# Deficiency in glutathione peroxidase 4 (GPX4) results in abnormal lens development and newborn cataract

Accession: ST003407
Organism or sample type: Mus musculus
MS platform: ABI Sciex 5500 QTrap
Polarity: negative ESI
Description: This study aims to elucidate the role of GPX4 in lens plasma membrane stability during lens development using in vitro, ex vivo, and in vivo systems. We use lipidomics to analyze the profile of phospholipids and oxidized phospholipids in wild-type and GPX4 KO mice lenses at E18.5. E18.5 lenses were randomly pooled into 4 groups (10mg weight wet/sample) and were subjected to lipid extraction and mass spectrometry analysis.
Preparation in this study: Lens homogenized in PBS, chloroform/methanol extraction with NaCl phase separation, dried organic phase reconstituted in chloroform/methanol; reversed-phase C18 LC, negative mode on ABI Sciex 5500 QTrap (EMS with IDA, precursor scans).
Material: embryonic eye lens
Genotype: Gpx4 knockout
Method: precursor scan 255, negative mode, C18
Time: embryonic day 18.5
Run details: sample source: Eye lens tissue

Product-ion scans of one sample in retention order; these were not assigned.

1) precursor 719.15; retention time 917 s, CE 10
#M/Z	RA
255.26	100
305.10	19
307.04	29
317.05	22
408.95	35
414.92	52
443.90	19
448.95	25
452.95	19
466.86	22
468.91	21
474.89	40
476.95	25
480.22	20
490.89	20
494.94	24
506.89	21
512.97	49
518.95	32
534.93	67
545.00	25
552.90	24
598.88	21
618.98	23
658.93	68
678.85	48
698.89	85
718.91	67

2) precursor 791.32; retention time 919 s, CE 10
#M/Z	RA
255.23	25
256.25	15
327.03	18
372.10	4
377.18	4
388.96	7
403.20	20
404.21	10
422.92	5
431.02	6
432.92	6
466.22	6
475.26	9
492.27	56
493.25	92
506.95	12
532.86	4
550.85	4
566.92	6
588.90	5
644.87	4
670.85	5
710.90	8
730.49	13
731.08	4
731.42	100
791.00	11

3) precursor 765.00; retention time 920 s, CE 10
#M/Z	RA
255.28	30
310.92	25
355.00	31
364.92	25
415.10	30
426.96	29
430.92	42
434.94	39
449.22	26
461.00	38
464.93	71
466.24	90
476.94	26
513.01	49
516.96	31
520.99	49
580.85	37
600.86	45
604.86	51
640.94	37
644.92	38
684.86	33
704.54	35
704.90	51
705.48	33
724.87	100
744.89	31
764.89	91

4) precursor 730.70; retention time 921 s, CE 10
#M/Z	RA
255.22	66
366.02	18
403.25	26
436.91	21
442.95	25
445.03	22
474.26	28
482.95	18
492.25	100
502.94	28
520.89	37
524.92	18
526.98	25
529.04	22
544.91	22
564.92	28
591.09	36
602.86	19
608.90	34
610.88	38
627.01	26
630.85	44
650.84	21
670.93	36
690.86	24
710.85	19
730.39	43
730.83	66

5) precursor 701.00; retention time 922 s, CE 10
#M/Z	RA
299.12	22
302.92	23
329.10	22
337.01	23
352.85	16
372.94	16
397.00	17
416.93	26
419.04	17
427.87	18
428.94	22
431.10	24
436.96	42
437.25	18
476.91	27
490.91	18
496.95	22
516.89	29
536.90	42
560.94	27
576.94	18
580.97	30
600.86	27
620.90	19
640.91	27
660.92	27
680.87	74
700.91	100

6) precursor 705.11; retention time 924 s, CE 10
#M/Z	RA
340.99	38
371.00	27
376.95	19
385.04	26
390.92	19
392.95	19
397.00	19
404.97	18
427.03	21
432.91	19
449.01	23
458.93	29
461.06	19
480.88	26
496.96	22
502.91	26
511.17	94
520.88	22
540.94	24
544.95	25
578.85	22
585.15	86
604.89	30
625.01	22
644.93	46
664.91	31
684.89	37
704.87	100

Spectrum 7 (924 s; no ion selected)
#M/Z	RA
316.12	6
339.17	6
426.27	5
558.00	5
621.00	6
701.88	9
718.44	25
746.56	31
764.57	12
778.90	95
790.95	25
806.31	100
833.00	8
859.00	5

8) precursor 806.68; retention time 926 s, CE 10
#M/Z	RA
255.24	61
283.27	28
311.20	9
456.90	7
503.00	8
508.28	65
519.00	4
546.83	6
746.42	100
786.82	5

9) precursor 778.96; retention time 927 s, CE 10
#M/Z	RA
255.22	100
256.25	12
305.00	5
309.01	5
415.06	15
450.85	8
456.94	6
470.94	5
475.89	14
480.23	35
485.01	17
488.99	6
492.87	5
510.97	6
533.10	12
540.87	5
551.02	6
554.94	5
578.80	8
594.91	9
618.84	8
647.21	5
658.89	8
698.88	10
718.35	55
718.85	6
719.41	11
738.85	13

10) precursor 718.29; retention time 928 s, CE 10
#M/Z	RA
255.23	100
255.63	4
311.19	4
325.08	7
369.96	5
383.96	5
405.99	7
413.96	5
418.00	4
452.15	8
473.93	5
480.28	13
489.99	7
493.89	11
502.01	7
513.97	14
522.90	8
528.88	5
531.91	8
533.92	7
538.04	6
598.07	5
616.21	4
657.95	27
677.85	7
697.85	16
717.95	31
718.41	29

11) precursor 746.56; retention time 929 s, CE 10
#M/Z	RA
255.21	100
283.26	22
313.20	15
374.90	15
419.22	22
436.18	26
455.00	26
458.96	12
476.87	15
481.00	15
502.96	22
508.22	24
522.84	17
538.95	17
540.90	15
542.85	15
560.85	17
562.91	16
598.87	17
602.85	20
645.99	15
646.90	16
659.05	15
666.83	13
686.85	20
726.95	29
746.52	44
746.81	36

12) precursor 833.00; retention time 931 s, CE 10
#M/Z	RA
281.21	32
283.22	8
301.00	4
309.31	56
310.21	7
310.92	5
454.90	5
490.18	6
508.25	22
509.26	8
568.92	6
582.85	5
608.91	5
628.89	6
772.47	100
773.47	17
774.16	4
812.91	5
832.96	10

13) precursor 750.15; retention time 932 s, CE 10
#M/Z	RA
227.24	25
255.17	47
303.31	67
313.32	14
325.90	11
327.95	47
331.28	78
351.95	22
373.95	42
417.95	58
421.91	11
442.86	19
446.35	22
452.11	11
455.92	100
473.85	33
487.95	25
522.01	22
529.97	39
582.05	33
590.01	14
610.08	33
628.01	14
649.95	33
669.86	19
690.44	44
709.92	44
749.91	36

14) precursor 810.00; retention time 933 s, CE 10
#M/Z	RA
298.00	23
298.97	36
333.15	26
358.05	26
374.00	34
406.04	21
421.93	43
423.88	24
456.95	29
505.91	29
517.96	26
525.96	27
565.93	46
585.85	23
597.97	44
625.90	36
645.90	23
649.94	28
669.89	34
685.94	23
689.88	22
704.42	21
709.88	45
749.89	61
769.86	58
789.95	81
809.88	100
810.14	31

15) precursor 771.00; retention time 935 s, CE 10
#M/Z	RA
354.96	27
418.90	25
442.94	21
444.96	22
448.97	42
466.93	32
487.02	23
519.00	22
524.95	22
526.85	41
538.95	28
546.96	78
556.85	22
558.90	31
566.96	30
584.96	63
586.95	33
606.91	60
626.85	22
630.92	36
650.93	22
664.91	21
670.93	65
690.88	77
710.85	27
730.91	48
751.05	22
770.86	100

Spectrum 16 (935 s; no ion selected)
#M/Z	RA
303.00	6
313.18	5
358.67	21
405.20	6
718.98	48
730.57	6
745.58	22
751.32	8
765.16	14
778.82	72
791.07	20
806.58	100
832.72	5

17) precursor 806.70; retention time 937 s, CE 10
#M/Z	RA
255.27	76
283.28	14
413.00	7
416.92	4
422.90	6
435.05	4
462.22	10
480.12	8
490.25	4
508.25	52
508.55	7
574.88	6
686.99	6
726.89	4
745.50	11
746.45	100
746.85	12

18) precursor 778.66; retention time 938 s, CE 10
#M/Z	RA
255.25	100
319.00	4
448.90	8
462.98	10
480.23	54
658.86	6
678.94	18
718.40	63
738.88	8
758.94	7

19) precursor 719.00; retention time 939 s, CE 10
#M/Z	RA
255.23	20
338.97	17
360.96	17
402.96	16
404.92	17
421.04	15
434.95	15
446.90	21
452.95	17
454.95	18
470.91	16
472.96	28
475.00	21
494.93	27
512.91	18
534.91	44
554.91	19
558.89	19
572.94	16
578.91	26
594.96	21
598.94	42
618.90	48
638.90	52
658.90	20
678.88	35
698.87	58
718.91	100

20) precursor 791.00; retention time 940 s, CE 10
#M/Z	RA
255.24	56
299.09	12
337.03	7
394.94	14
403.20	22
404.95	9
417.05	7
424.98	7
446.89	11
450.90	10
466.24	7
474.29	29
492.29	100
493.02	9
493.21	26
495.00	7
506.91	9
522.94	7
536.95	7
538.93	9
547.00	16
610.90	12
626.87	19
690.89	8
730.46	54
730.89	16
731.42	31
790.88	28

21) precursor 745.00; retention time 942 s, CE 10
#M/Z	RA
281.24	23
304.81	25
388.92	28
399.00	28
424.97	23
426.91	23
430.95	30
437.04	34
448.82	36
456.99	24
469.04	78
476.99	29
480.96	36
498.94	31
500.90	24
516.99	34
520.96	31
538.93	33
560.92	59
564.99	24
584.92	45
604.87	32
624.85	36
644.85	41
664.89	31
684.86	87
724.93	100
744.89	84

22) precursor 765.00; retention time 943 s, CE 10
#M/Z	RA
255.27	51
370.99	28
434.94	33
440.93	29
448.91	45
450.88	28
453.84	28
466.26	62
467.28	34
485.04	26
492.96	30
494.93	48
518.90	38
520.90	31
540.97	51
544.92	28
556.88	37
560.89	63
580.87	34
600.92	38
644.89	52
664.85	38
684.91	48
704.42	36
704.87	47
724.86	58
744.86	55
764.90	100

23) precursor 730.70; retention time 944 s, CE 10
#M/Z	RA
255.23	97
303.05	26
317.35	23
336.95	21
354.98	31
366.96	34
382.94	26
390.95	27
394.94	28
398.90	23
403.16	33
420.99	21
466.91	19
472.91	22
474.27	27
487.07	39
492.24	66
506.93	20
546.93	26
570.89	21
590.92	41
610.89	39
650.89	27
670.95	31
690.87	36
710.90	39
730.40	37
730.89	100

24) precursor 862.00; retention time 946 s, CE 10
#M/Z	RA
309.28	11
310.26	10
318.05	16
337.34	28
338.19	8
338.40	8
344.98	6
393.15	11
394.93	5
518.91	5
544.90	5
560.10	5
576.70	6
585.85	6
610.01	6
653.85	8
655.90	6
676.00	6
677.96	6
716.00	6
722.04	16
755.87	5
781.85	6
801.51	100
802.04	9
821.84	7
861.83	11
862.10	15

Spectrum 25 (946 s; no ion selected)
#M/Z	RA
303.00	4
339.25	5
358.89	12
386.53	4
398.45	7
419.31	8
437.75	12
443.12	5
493.88	6
705.76	5
718.60	31
730.95	8
745.60	11
778.74	100
790.81	19
806.15	69
862.00	11

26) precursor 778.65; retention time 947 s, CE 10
#M/Z	RA
255.21	100
255.55	8
298.90	5
391.03	8
409.22	6
480.21	57
528.85	4
718.37	81

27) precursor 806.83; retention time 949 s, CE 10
#M/Z	RA
255.24	75
283.26	33
301.01	5
360.97	5
370.85	5
387.02	9
432.98	5
475.03	5
476.94	5
480.20	17
486.96	5
490.21	6
494.84	5
502.86	5
508.26	61
514.96	5
532.15	5
563.10	5
582.90	7
620.94	6
622.90	8
641.04	22
642.90	4
746.38	100
746.83	12
806.89	23

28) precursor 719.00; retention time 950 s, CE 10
#M/Z	RA
354.02	55
354.98	48
388.86	24
420.90	55
425.01	45
444.95	42
454.92	97
466.93	30
474.98	73
476.87	42
486.98	36
494.90	100
510.87	36
535.04	27
538.85	55
552.93	45
571.20	27
575.25	64
579.00	36
618.89	73
620.95	36
628.82	67
638.79	94
658.98	82
678.92	42
691.12	42
699.00	79
718.91	73

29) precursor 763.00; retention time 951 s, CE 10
#M/Z	RA
333.10	25
385.10	25
406.25	41
435.01	26
442.91	29
478.90	25
488.91	51
506.94	29
514.95	29
518.88	34
522.94	41
526.92	30
538.92	27
552.90	35
559.00	43
562.90	31
578.86	34
582.85	36
616.90	26
638.89	32
642.93	40
662.87	52
682.97	33
702.94	46
716.47	100
722.93	47
742.88	63
762.88	90

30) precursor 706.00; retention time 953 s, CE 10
#M/Z	RA
346.09	20
359.08	20
375.98	15
381.94	17
402.05	29
412.95	20
415.94	30
417.91	16
420.92	16
433.00	20
451.20	19
475.95	32
481.97	20
501.91	27
512.13	46
515.94	19
522.03	16
525.95	35
545.95	22
585.87	24
586.21	38
605.90	46
625.96	24
645.92	45
665.93	27
685.90	24
705.61	27
705.91	100

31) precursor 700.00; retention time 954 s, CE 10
#M/Z	RA
281.26	30
344.03	15
349.90	22
373.99	26
399.94	28
418.13	16
429.93	14
433.98	14
436.23	32
436.45	19
455.97	17
462.22	16
468.90	18
494.94	15
515.92	29
533.92	15
535.95	30
540.02	31
548.81	18
559.94	14
579.92	34
599.90	16
619.94	27
639.92	49
659.83	21
679.90	35
699.94	100
700.38	18

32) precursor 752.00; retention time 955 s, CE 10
#M/Z	RA
322.15	21
365.99	24
379.00	24
400.00	28
442.05	41
447.83	32
459.92	24
466.90	20
469.96	26
476.01	27
479.92	28
487.85	31
505.89	30
507.94	36
519.92	20
547.91	19
568.01	24
569.88	25
574.22	31
587.90	31
591.88	20
611.92	46
631.95	26
651.89	27
691.90	57
711.90	40
731.90	71
751.89	100

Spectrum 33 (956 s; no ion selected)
#M/Z	RA
302.50	6
320.29	7
339.71	19
358.90	25
379.67	5
401.73	7
419.50	6
447.00	9
475.35	10
516.33	19
535.00	6
718.48	44
731.90	9
745.16	15
751.16	7
764.89	19
778.83	100
790.88	18
805.68	81
826.00	5
886.91	8

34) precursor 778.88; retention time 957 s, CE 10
#M/Z	RA
227.32	5
255.24	100
255.59	11
301.04	5
359.10	5
383.13	5
400.99	7
414.71	5
423.88	8
446.95	5
466.86	11
480.22	42
480.99	7
514.96	8
522.90	5
554.91	12
574.91	8
598.93	8
634.81	6
638.87	9
653.16	8
658.90	9
688.95	7
718.40	94
718.91	19
719.31	16
758.84	7
778.89	20

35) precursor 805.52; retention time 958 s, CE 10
#M/Z	RA
255.20	57
256.20	24
256.58	8
281.25	14
282.26	20
339.10	8
414.82	4
427.02	4
480.25	9
481.31	11
490.95	7
506.30	13
507.19	15
600.92	4
745.42	100
805.58	6

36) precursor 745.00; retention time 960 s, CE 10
#M/Z	RA
281.21	44
326.98	48
348.95	90
373.04	58
379.16	40
404.96	32
421.12	56
432.86	36
454.89	34
456.91	32
464.98	36
478.83	54
500.90	56
538.89	34
540.90	34
560.93	66
568.90	30
578.86	30
584.94	36
604.91	46
618.92	54
620.89	38
624.89	50
644.91	52
684.98	38
704.91	56
724.86	100
744.88	94

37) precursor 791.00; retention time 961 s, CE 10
#M/Z	RA
255.22	78
356.94	33
359.05	20
403.20	21
406.95	15
435.08	21
446.94	23
474.24	15
481.10	14
492.24	100
493.31	31
499.15	28
522.88	20
526.91	21
544.89	17
564.81	15
566.90	18
584.94	27
586.96	24
630.95	16
690.88	17
710.89	25
730.41	39
731.39	19
731.65	14
750.93	22
770.91	23
790.87	27

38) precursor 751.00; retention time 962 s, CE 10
#M/Z	RA
316.99	21
336.96	25
404.94	25
419.22	21
422.93	30
426.92	22
442.95	21
466.87	20
484.93	22
498.98	22
504.90	35
506.95	36
526.93	43
542.91	21
544.91	29
546.98	42
564.86	23
566.94	28
586.92	22
590.90	26
622.86	21
630.93	24
650.87	35
670.91	36
690.84	58
710.87	30
730.86	42
750.88	100

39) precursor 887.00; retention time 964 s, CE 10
#M/Z	RA
307.13	27
337.38	27
363.27	100
367.02	36
384.99	31
396.98	53
402.90	40
404.95	27
425.00	33
476.98	73
572.93	31
574.89	36
576.92	31
582.92	49
591.07	31
602.91	29
626.89	100
642.82	40
662.84	44
682.91	42
702.92	33
706.87	53
780.85	49
826.55	93
827.01	29
846.75	33
866.86	56
886.78	36

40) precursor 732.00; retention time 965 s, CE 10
#M/Z	RA
298.40	30
340.96	60
348.03	30
374.90	24
376.02	18
386.14	24
404.14	27
409.94	18
435.85	21
443.94	24
446.00	39
463.92	34
468.01	29
482.00	18
487.90	20
493.90	18
511.95	27
522.00	24
567.89	34
571.88	19
575.00	21
591.87	35
611.99	51
631.85	27
671.86	26
691.84	23
711.90	56
731.96	100

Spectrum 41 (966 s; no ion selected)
#M/Z	RA
322.78	9
340.60	7
385.40	6
401.75	7
419.27	7
489.50	5
701.50	6
719.00	27
731.45	5
745.00	6
764.75	22
778.89	89
790.96	12
805.88	100
832.87	6

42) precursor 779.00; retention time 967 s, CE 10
#M/Z	RA
255.26	100
255.84	25
299.09	21
303.06	24
305.00	21
334.98	22
409.02	26
428.89	21
448.00	19
480.22	51
494.94	54
514.86	48
554.95	53
572.88	20
574.95	35
592.90	31
594.95	21
598.91	23
638.90	28
658.96	44
678.94	40
698.89	33
718.41	35
718.91	34
719.40	88
758.88	50
778.89	60
779.19	40

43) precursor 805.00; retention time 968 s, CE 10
#M/Z	RA
255.23	100
281.21	83
388.98	62
408.97	35
416.92	31
464.91	39
480.24	76
481.25	46
500.85	29
506.25	29
510.93	26
518.93	26
520.95	29
526.97	39
558.95	33
560.92	29
585.03	46
598.96	29
644.89	28
660.92	47
704.88	38
724.90	40
744.39	93
745.02	35
745.41	85
745.74	28
784.98	32
804.89	54

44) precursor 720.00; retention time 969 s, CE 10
#M/Z	RA
318.00	11
332.95	11
372.05	12
374.01	5
389.99	40
393.96	5
401.99	4
411.94	8
415.94	12
426.96	4
430.95	5
441.95	16
451.91	9
455.90	28
476.14	9
496.05	28
520.00	16
535.96	20
555.90	19
589.86	11
619.90	45
639.85	27
640.08	8
659.80	5
679.85	60
699.87	48
700.07	5
719.91	100

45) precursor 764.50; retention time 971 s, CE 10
#M/Z	RA
255.22	48
315.07	9
366.96	8
370.97	11
377.18	14
381.03	9
383.01	11
386.88	9
403.94	11
407.24	15
448.24	17
452.99	9
466.28	100
468.97	21
484.88	13
486.90	8
488.96	11
500.88	10
512.91	8
561.58	14
563.53	30
565.54	10
601.05	14
624.87	18
704.41	66
717.46	10
718.42	8
764.89	23

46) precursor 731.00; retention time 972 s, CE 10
#M/Z	RA
321.00	36
363.02	41
364.90	32
370.95	27
371.92	44
397.00	29
411.00	26
420.95	29
423.00	29
430.92	39
446.95	29
450.93	47
452.96	38
460.98	43
480.91	29
502.94	56
505.01	29
506.89	33
526.92	46
544.90	45
584.95	46
586.94	38
630.93	25
646.91	26
650.88	45
670.88	71
710.88	70
730.88	100

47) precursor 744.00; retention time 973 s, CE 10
#M/Z	RA
255.20	28
281.29	67
303.05	24
311.10	20
343.95	39
344.95	16
385.95	24
400.03	20
413.02	13
438.90	28
451.95	20
457.95	24
473.91	16
487.98	26
490.92	30
497.90	18
535.89	17
577.95	16
579.93	18
583.89	37
603.95	22
619.92	18
643.92	54
683.85	28
703.85	22
723.88	24
724.08	16
743.93	100

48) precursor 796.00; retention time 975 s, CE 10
#M/Z	RA
315.06	12
329.00	12
354.00	11
356.10	12
367.92	13
392.00	16
427.90	12
443.90	13
463.93	11
467.98	17
474.02	11
478.91	11
484.00	26
531.89	14
549.95	14
567.95	21
571.86	19
607.95	17
616.05	14
635.94	29
655.91	17
671.83	11
675.96	12
695.93	28
735.89	29
755.85	21
775.92	33
795.84	100

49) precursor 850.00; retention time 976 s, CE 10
#M/Z	RA
281.31	16
318.09	17
332.06	19
336.99	17
376.90	15
447.00	17
452.06	20
483.93	18
499.95	21
537.94	22
565.97	18
572.95	17
605.96	19
615.86	20
625.91	35
645.96	36
665.94	23
689.91	28
709.94	18
725.90	18
749.93	24
769.87	26
789.92	24
797.50	29
799.52	38
809.89	36
829.84	18
849.85	100

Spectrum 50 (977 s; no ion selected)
#M/Z	RA
319.25	5
326.43	6
334.67	5
339.04	44
358.77	12
366.12	14
383.69	18
389.18	6
398.84	12
411.00	12
427.00	10
455.25	10
466.00	12
473.25	10
486.00	5
532.40	22
554.60	8
718.69	41
731.46	6
745.96	28
768.43	16
778.76	100
791.14	38
805.37	66
831.75	5

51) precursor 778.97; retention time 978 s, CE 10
#M/Z	RA
255.27	100
384.96	17
390.94	19
394.89	23
430.99	19
435.86	22
440.94	22
450.95	18
456.96	16
462.34	15
474.96	15
480.19	51
514.92	24
524.92	18
530.97	17
534.96	31
554.98	25
564.89	31
594.90	24
598.89	17
614.93	24
658.90	20
678.92	18
718.43	73
719.36	29
738.90	27
758.84	28
778.87	22
